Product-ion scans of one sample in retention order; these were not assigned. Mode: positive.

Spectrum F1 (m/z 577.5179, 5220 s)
> 40 %: 577.5143, 265.2098
10–40 %: 239.2093, 321.2307, 503.5769
≤ 10 %: 247.2929, 237.2161, 149.0882, 313.3843, 165.1554

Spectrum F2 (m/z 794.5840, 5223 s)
> 40 %: 184.0730
10–40 %: 198.9740
≤ 10 %: 132.1389, 235.9881, 123.0235, 560.8718, 266.9231, 209.9771, 704.7520, 118.1565

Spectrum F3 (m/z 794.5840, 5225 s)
> 40 %: 653.6519, 523.4854, 183.9693, 735.5371, 521.5576
10–40 %: 549.6097, 459.2505, 777.7349, 776.7886, 535.5182

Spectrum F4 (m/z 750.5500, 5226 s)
> 40 %: 364.2511, 390.2710, 387.3173
10–40 %: 732.6317, 392.2935, 361.2002, 365.2682, 707.6948
≤ 10 %: 609.6862, 626.5620

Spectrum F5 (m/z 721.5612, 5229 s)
> 40 %: 595.4177, 606.4592, 184.0786
10–40 %: 661.6359, 704.5811, 703.7187, 185.0877, 597.5832
≤ 10 %: 663.7413, 469.5291

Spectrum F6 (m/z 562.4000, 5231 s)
> 40 %: 544.5480
10–40 %: 545.4845, 540.0681, 476.9773, 502.7283, 526.5112, 380.2718, 518.3537, 441.3725, 527.8206

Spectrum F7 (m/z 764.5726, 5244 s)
> 40 %: 623.5933
10–40 %: 184.0208, 747.2052, 378.2715, 387.3525, 705.9711, 521.4702, 747.9806, 755.5759
≤ 10 %: 579.6104

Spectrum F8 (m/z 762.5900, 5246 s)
> 40 %: 184.0867, 184.9966
10–40 %: 577.5598, 621.6656
≤ 10 %: 639.6500, 480.2609, 476.3220, 744.7957, 563.5836, 378.4541

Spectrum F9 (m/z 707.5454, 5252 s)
> 40 %: 184.0950, 581.4964
10–40 %: 185.0685, 592.3612, 561.6110, 633.4935
≤ 10 %: 644.7285, 583.3880, 610.5427, 461.3373

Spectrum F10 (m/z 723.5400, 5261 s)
> 40 %: 599.6505
10–40 %: 706.6033, 625.6238, 364.3221, 597.4001, 705.6503, 577.6288, 365.2884, 664.7194
≤ 10 %: 531.9928

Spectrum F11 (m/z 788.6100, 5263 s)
> 40 %: 184.0448, 603.5565
10–40 %: 729.6313
≤ 10 %: 771.7505, 504.4301, 745.6533, 770.7325, 730.7587, 606.8838, 184.8658

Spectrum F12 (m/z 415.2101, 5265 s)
> 40 %: 119.0337
10–40 %: 295.1591, 397.3723
≤ 10 %: 133.0948, 277.1336, 126.9994, 91.0447, 279.1924, 396.7301, 309.3465

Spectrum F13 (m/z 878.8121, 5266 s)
> 40 %: 577.5586, 605.7001, 579.5786
10–40 %: 578.5529, 861.8785, 761.7443, 793.5010, 605.0082
≤ 10 %: 551.5425, 607.7192

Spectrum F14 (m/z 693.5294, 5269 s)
> 40 %: 184.0649, 675.7315
10–40 %: 557.2531, 386.4115, 683.9017, 405.4155, 647.4967, 676.5566, 659.5187, 185.0139

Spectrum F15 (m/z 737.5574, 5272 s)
> 40 %: 263.2944
10–40 %: 613.6409, 601.5692, 719.7356, 313.7671, 663.4777, 677.8891, 625.6230, 697.2266
≤ 10 %: 551.6215

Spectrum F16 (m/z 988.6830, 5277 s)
> 40 %: 903.5052
10–40 %: 850.8177, 970.6086, 959.1766, 971.6176, 689.9140, 717.5965, 591.8909, 843.4468, 842.7732

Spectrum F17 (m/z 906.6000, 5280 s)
> 40 %: 605.7134, 821.7245, 889.7792, 606.7430, 607.5545
10–40 %: 888.5122, 646.5101, 283.1085, 604.3281, 846.5675

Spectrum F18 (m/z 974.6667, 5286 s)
> 40 %: 957.0121, 655.6698
10–40 %: 843.7256, 703.6693, 562.4988, 303.0073, 627.6502, 675.7393, 526.2735, 660.6013

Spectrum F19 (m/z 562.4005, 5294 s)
> 40 %: 544.5776
10–40 %: 526.5060, 324.2839, 432.5157, 461.5235, 503.2116, 242.2657, 399.3343, 527.4073, 475.3163

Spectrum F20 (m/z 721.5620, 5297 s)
> 40 %: 595.4185, 606.5062, 184.0312
10–40 %: 661.6130, 597.5609, 704.6241, 703.8224
≤ 10 %: 580.6211, 185.0710, 596.4360

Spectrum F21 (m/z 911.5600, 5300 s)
> 40 %: 651.6213
10–40 %: 283.0663, 629.6005
≤ 10 %: 649.7311, 650.5813, 627.4644, 284.0806

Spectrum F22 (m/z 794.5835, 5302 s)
> 40 %: 523.4512, 653.6744, 521.4779, 735.5487, 184.0202
10–40 %: 549.5183, 777.6047, 537.5097, 551.5824, 776.7515

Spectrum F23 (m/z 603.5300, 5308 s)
> 40 %: 265.2085
10–40 %: 341.2771, 529.5425, 319.3008, 321.3219, 247.2594, 266.1733, 530.6014, 263.3076
≤ 10 %: 149.1499

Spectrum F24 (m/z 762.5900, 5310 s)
> 40 %: 184.0136
10–40 %: 577.5989, 185.0740, 186.0766
≤ 10 %: 378.2088, 745.1315, 475.3677, 746.9866, 493.4442, 651.6904

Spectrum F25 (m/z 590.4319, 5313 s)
> 40 %: 573.5151
≤ 10 %: 555.5997, 581.7625, 454.2063, 572.5576, 153.1011, 398.8230, 531.7806, 529.8682, 530.6081

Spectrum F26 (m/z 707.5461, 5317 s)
> 40 %: 184.1022
10–40 %: 609.9077, 620.7752, 464.2162, 592.3773
≤ 10 %: 689.5170, 649.6201, 583.5452, 469.6759, 622.2578

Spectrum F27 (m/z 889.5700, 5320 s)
> 40 %: 629.6103, 505.3372, 758.6367, 283.0659, 772.6589
10–40 %: 627.7152, 607.7474, 605.6098, 788.6962, 344.3118

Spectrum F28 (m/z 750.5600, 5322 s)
> 40 %: 364.2296, 390.3152, 387.3755
10–40 %: 392.3226, 732.6848, 361.3059, 609.6365, 365.1931
≤ 10 %: 733.5037, 359.3071

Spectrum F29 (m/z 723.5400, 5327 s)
> 40 %: 599.5621
10–40 %: 706.5649, 664.4968, 625.7846, 705.6904, 364.2852
≤ 10 %: 597.5222, 360.3095, 714.6328, 365.2971

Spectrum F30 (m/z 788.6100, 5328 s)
> 40 %: 184.0607, 603.6220
10–40 %: 771.6122
≤ 10 %: 770.6343, 729.6345, 647.6366, 185.0522, 504.3600, 745.5496, 772.5740

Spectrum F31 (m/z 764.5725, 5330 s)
> 40 %: 623.6249, 579.4779
10–40 %: 493.5259, 746.7411, 184.0130, 721.5893, 521.5930, 705.6036, 745.9099, 624.5668

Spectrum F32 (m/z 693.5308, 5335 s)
> 40 %: 184.1340, 675.5919, 676.6086, 438.0396, 569.6368, 557.1515, 185.0815
10–40 %: 291.2585, 367.2978, 524.4247

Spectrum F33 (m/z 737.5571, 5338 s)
> 40 %: 263.3057
10–40 %: 719.8458, 475.3188, 613.6325, 677.5031, 584.4616, 625.4656, 591.7656, 639.6717, 601.6041

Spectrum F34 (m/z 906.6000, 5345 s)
> 40 %: 821.6633, 646.6432
10–40 %: 607.6501, 888.6800, 623.8008, 645.5724, 889.7601, 605.8279, 503.1185
≤ 10 %: 757.8153

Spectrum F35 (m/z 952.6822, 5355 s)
> 40 %: 867.6402, 935.7360
10–40 %: 859.6490, 828.9988, 917.8358, 652.8519, 678.7892, 936.5220, 845.7201, 692.4052

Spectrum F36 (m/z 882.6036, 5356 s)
> 40 %: 622.5984
10–40 %: 599.5892, 286.9769, 625.5688, 795.5725, 609.6468, 863.6893, 600.5594, 601.4662, 580.7151

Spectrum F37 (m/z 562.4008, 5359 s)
> 40 %: 545.5966, 544.6385
10–40 %: 526.3501, 554.3830, 524.8893, 433.3105, 431.4845, 510.4956, 543.8419, 303.1518

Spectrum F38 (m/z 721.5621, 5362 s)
> 40 %: 606.4745, 595.4322, 184.0865, 704.3227
10–40 %: 597.6230, 185.2120, 661.6211, 703.2599, 468.9255, 492.1945

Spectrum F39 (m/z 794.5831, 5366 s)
> 40 %: 184.0730
10–40 %: 198.9742
≤ 10 %: 402.7073, 512.6645, 653.5462, 574.0885, 431.8338, 523.4599, 124.9053, 146.9805

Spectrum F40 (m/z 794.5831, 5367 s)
> 40 %: 523.5601, 653.6993, 184.0227, 735.6330, 521.5591
10–40 %: 549.6232, 535.5821, 495.5624, 459.3053, 199.0301

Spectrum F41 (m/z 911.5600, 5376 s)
> 40 %: 651.5852
10–40 %: 282.9739, 629.6400, 650.6696
≤ 10 %: 649.6516, 284.0231, 669.6567

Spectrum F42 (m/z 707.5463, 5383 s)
> 40 %: 184.1092
10–40 %: 689.5039, 581.4132, 185.2027, 584.7668, 592.3894, 561.0150
≤ 10 %: 646.7985, 497.5102, 451.4189

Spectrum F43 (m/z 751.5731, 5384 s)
> 40 %: 391.3157, 365.3649, 364.2893, 627.6837, 733.6677, 387.3656, 390.3589, 388.4726
10–40 %: 610.5936, 393.3700

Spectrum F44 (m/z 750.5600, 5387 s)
> 40 %: 364.2914, 390.3448, 387.2949
10–40 %: 361.3654, 732.5931, 392.3098, 609.5665
≤ 10 %: 365.2739, 359.3292, 366.3745

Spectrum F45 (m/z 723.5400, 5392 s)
> 40 %: 599.6046
10–40 %: 625.6517, 706.6272, 664.5018, 364.3113, 365.2780
≤ 10 %: 608.4486, 680.7272, 577.8185, 597.4751

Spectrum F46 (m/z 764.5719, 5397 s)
> 40 %: 623.5660
10–40 %: 705.5364, 493.4658, 507.6777, 387.2563, 508.4656, 520.5052, 340.3323, 747.4174, 378.3153

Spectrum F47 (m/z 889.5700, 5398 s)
> 40 %: 629.6929, 758.7318
10–40 %: 871.5630, 505.1935, 282.9968, 804.5922, 872.7145, 589.7144, 753.6676
≤ 10 %: 772.7216

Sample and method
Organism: Homo sapiens
Instrument: LTQ Orbitrap Velos
Preparation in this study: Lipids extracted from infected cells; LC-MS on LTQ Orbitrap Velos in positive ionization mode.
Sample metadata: dose: MOI 5; strain: 2B4; time: 0 h post-infection; material: cells; treatment: mock infection; method: lipidomics, positive ionization, LTQ Orbitrap Velos
Data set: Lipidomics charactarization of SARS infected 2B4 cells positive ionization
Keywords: proteomics
